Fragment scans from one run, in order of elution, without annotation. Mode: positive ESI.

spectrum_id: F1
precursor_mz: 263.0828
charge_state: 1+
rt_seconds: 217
mass: [104.9867, 109.1093, 123.1561, 130.1357, 132.1677, 165.0515, 167.0043, 174.1957, 181.2064, 203.2047, 205.2624, 207.2237, 217.1422, 221.2772, 227.1143, 231.1303, 235.1261, 245.1664, 246.1859]
intensity: [9.2, 4.2, 4.9, 4.2, 6.8, 5.7, 4.9, 7.8, 8.4, 28.6, 8.5, 16.1, 15.4, 7.5, 5.7, 20.6, 11.6, 100.0, 7.8]

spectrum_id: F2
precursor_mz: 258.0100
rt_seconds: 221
mass: [256.9651, 257.0186, 257.1533, 257.1893, 257.2259, 257.2681, 257.9305, 257.9427, 258.0121, 258.0551, 258.0694, 258.0982, 258.1448, 258.1591, 258.1811]
intensity: [2.5, 14.6, 1.7, 1.4, 0.5, 0.8, 0.5, 0.6, 100.0, 0.7, 1.0, 45.3, 1.8, 0.6, 1.6]

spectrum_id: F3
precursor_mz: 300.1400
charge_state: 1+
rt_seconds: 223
mass: [132.0894, 141.0842, 160.0951, 168.1620, 192.1023, 199.2032, 215.0154, 225.1874, 226.1285, 229.1619, 241.0851, 242.1868, 244.2174, 253.2326, 254.2683, 257.2032, 258.1527, 264.2271, 265.2259, 272.0397, 282.1604, 283.2586]
intensity: [11.3, 4.9, 18.0, 7.0, 4.7, 4.8, 10.1, 10.0, 5.0, 6.3, 6.3, 8.3, 6.2, 6.1, 15.6, 13.8, 17.8, 8.4, 4.6, 15.6, 100.0, 54.3]

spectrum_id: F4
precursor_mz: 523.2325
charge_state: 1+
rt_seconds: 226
mass: [211.1797, 415.1880, 422.1025, 438.1540, 443.3681, 444.3660, 450.3364, 458.8775, 462.9999, 464.2516, 465.1686, 477.3067, 478.9403, 480.1113, 487.1035, 491.2193, 505.0823, 506.0739, 514.1134, 514.9155]
intensity: [5.1, 12.8, 5.0, 5.6, 9.1, 19.0, 6.3, 31.9, 47.8, 5.7, 100.0, 4.0, 14.4, 6.5, 6.5, 21.3, 53.0, 41.7, 13.9, 24.0]

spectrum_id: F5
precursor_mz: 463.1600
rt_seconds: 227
mass: [275.0079, 351.0393, 407.1017]
intensity: [18.9, 21.1, 100.0]

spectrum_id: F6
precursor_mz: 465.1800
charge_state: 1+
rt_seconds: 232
mass: [387.1762, 408.2249, 409.1243, 433.1339]
intensity: [63.4, 5.4, 38.1, 100.0]

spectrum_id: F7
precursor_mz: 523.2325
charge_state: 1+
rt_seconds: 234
mass: [211.1528, 239.0956, 301.1617, 438.0487, 444.4538, 463.0917, 464.0921, 465.2047, 480.2021, 487.2362, 491.3883, 505.1020, 506.1031, 514.7178]
intensity: [4.4, 5.4, 8.1, 4.6, 7.4, 30.4, 4.1, 100.0, 4.5, 5.1, 5.3, 30.5, 40.6, 98.6]

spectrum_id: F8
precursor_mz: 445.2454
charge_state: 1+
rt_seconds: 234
mass: [90.9576, 107.9346, 121.0641, 133.0852, 142.0974, 145.1051, 154.9940, 165.0918, 178.9827, 227.9459, 253.1949, 271.2047, 278.2208, 300.1459, 316.1833, 370.7320, 378.9592, 391.4663, 445.2444]
intensity: [10.1, 8.7, 15.9, 18.6, 11.7, 11.2, 10.7, 27.3, 10.8, 8.2, 17.2, 64.6, 14.5, 26.0, 35.9, 10.8, 9.7, 10.4, 100.0]

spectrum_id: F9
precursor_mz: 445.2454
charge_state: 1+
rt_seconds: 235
mass: [271.2185, 385.1429, 387.1545, 427.2321, 428.3278, 429.1045]
intensity: [11.2, 6.4, 5.2, 54.6, 100.0, 13.4]

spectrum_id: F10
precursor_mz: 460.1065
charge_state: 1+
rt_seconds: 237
mass: [256.0150, 424.1300, 460.1064]
intensity: [21.0, 100.0, 96.2]

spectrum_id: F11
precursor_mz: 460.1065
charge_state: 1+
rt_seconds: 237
mass: [255.9951, 424.0948]
intensity: [12.8, 100.0]

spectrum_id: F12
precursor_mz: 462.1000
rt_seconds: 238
mass: [256.0152, 258.0121, 424.1303, 425.1335, 426.1277, 462.1042]
intensity: [5.0, 8.1, 20.0, 11.2, 41.5, 100.0]

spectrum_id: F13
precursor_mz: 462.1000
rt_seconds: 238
mass: [255.9757, 257.9731, 424.0751, 425.1089, 426.1016]
intensity: [7.9, 14.4, 48.8, 23.6, 100.0]

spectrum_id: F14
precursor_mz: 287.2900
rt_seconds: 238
mass: [104.0749, 128.0552, 147.0840, 159.2028, 245.2204, 269.1854]
intensity: [10.1, 13.9, 100.0, 4.4, 4.0, 12.4]

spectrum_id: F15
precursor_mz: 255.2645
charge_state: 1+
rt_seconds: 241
mass: [115.0723, 255.2648]
intensity: [100.0, 11.4]

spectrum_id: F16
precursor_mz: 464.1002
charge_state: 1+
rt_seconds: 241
mass: [101.0595, 258.0121, 259.0156, 260.0089, 275.0081, 407.1019, 408.1056, 425.1335, 426.1277, 427.1301, 428.1250, 464.1010]
intensity: [2.9, 16.8, 2.8, 6.8, 9.2, 6.4, 7.6, 16.7, 69.2, 31.2, 35.9, 100.0]

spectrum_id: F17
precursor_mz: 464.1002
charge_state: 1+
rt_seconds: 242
mass: [258.0731, 407.1010, 408.0888, 425.1370, 426.2040, 427.1273, 428.1304, 446.1957, 447.1471, 464.0942]
intensity: [11.9, 94.9, 100.0, 10.3, 57.8, 25.7, 38.4, 4.1, 23.3, 50.4]

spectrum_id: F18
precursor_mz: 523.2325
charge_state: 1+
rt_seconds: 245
mass: [239.2805, 463.1668, 465.1750, 505.4553, 506.1603, 514.8051]
intensity: [4.5, 29.4, 100.0, 18.8, 42.6, 5.4]

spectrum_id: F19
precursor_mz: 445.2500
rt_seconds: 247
mass: [98.0285, 121.0455, 121.0651, 133.0855, 134.0896, 165.0907, 166.0949, 209.1180, 298.0646, 315.1807, 316.1826, 428.3159]
intensity: [14.3, 18.0, 21.3, 51.2, 28.8, 22.0, 27.3, 22.3, 15.3, 62.8, 100.0, 20.1]

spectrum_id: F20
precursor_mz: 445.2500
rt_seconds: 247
mass: [427.2887, 428.2972, 429.1783, 436.9302]
intensity: [46.3, 100.0, 8.6, 4.1]

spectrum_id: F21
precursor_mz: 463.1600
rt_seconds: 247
mass: [275.0079, 351.0394, 407.1019, 426.1276, 463.1651]
intensity: [13.5, 16.8, 100.0, 8.6, 49.1]

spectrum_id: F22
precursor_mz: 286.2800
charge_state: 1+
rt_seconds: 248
mass: [104.0360, 128.0978, 146.0821, 147.0695, 201.0716]
intensity: [10.1, 13.5, 9.4, 100.0, 5.5]

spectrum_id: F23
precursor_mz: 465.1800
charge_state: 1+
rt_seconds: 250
mass: [331.1285, 387.1587, 408.2387, 409.0902, 433.0818]
intensity: [4.5, 66.2, 9.8, 41.1, 100.0]

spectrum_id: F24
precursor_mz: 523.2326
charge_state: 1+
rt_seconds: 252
mass: [125.0703, 155.9082, 161.9649, 203.0534, 205.8113, 209.9228, 218.2639, 228.1422, 260.0976, 307.8767, 354.7711, 387.1939, 409.1244, 429.3822, 433.1555, 465.1814, 503.9843]
intensity: [34.2, 31.4, 35.9, 35.5, 30.8, 32.3, 34.9, 35.9, 32.7, 33.0, 35.8, 83.0, 44.5, 38.1, 100.0, 92.0, 34.7]

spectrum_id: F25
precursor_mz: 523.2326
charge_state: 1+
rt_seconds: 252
mass: [463.2094, 465.1257, 487.1130, 505.4065, 506.2177, 514.2271, 514.9319]
intensity: [24.1, 100.0, 4.1, 7.9, 8.3, 4.3, 4.6]

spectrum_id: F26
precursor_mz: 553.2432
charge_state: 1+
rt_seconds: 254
mass: [133.0855, 179.9013, 369.1809, 439.1290, 493.1116, 493.1905, 495.1901]
intensity: [10.3, 5.1, 16.4, 43.1, 14.4, 5.2, 100.0]

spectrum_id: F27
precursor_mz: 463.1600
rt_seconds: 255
mass: [275.0079, 351.0395, 407.1018, 463.1642]
intensity: [9.6, 16.5, 100.0, 31.3]

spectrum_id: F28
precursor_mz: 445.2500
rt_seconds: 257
mass: [177.2180, 341.2678, 359.2922, 382.0631, 383.3439, 385.1534, 386.1485, 387.1666, 401.2791, 402.1254, 409.3086, 413.2816, 426.3938, 427.2648, 428.3212, 429.2042, 436.7251]
intensity: [4.8, 6.5, 4.4, 5.1, 6.0, 7.8, 5.8, 12.9, 5.7, 6.2, 5.2, 6.9, 14.4, 61.9, 100.0, 42.3, 8.0]

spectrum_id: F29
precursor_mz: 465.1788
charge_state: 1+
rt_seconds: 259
mass: [331.1069, 387.1694, 408.2520, 409.1169, 433.1054]
intensity: [4.5, 61.1, 6.3, 57.5, 100.0]

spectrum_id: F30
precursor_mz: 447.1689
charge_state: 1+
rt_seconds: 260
mass: [336.0474, 391.1068, 392.1105]
intensity: [5.2, 23.3, 100.0]

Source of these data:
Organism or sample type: Homo sapiens
Instrument: LTQ Velos ETD
Sample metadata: method: LC-MS/MS lipidomics, positive mode; clinical group: reference population, no known metabolic disease; material: cerebrospinal fluid
Project: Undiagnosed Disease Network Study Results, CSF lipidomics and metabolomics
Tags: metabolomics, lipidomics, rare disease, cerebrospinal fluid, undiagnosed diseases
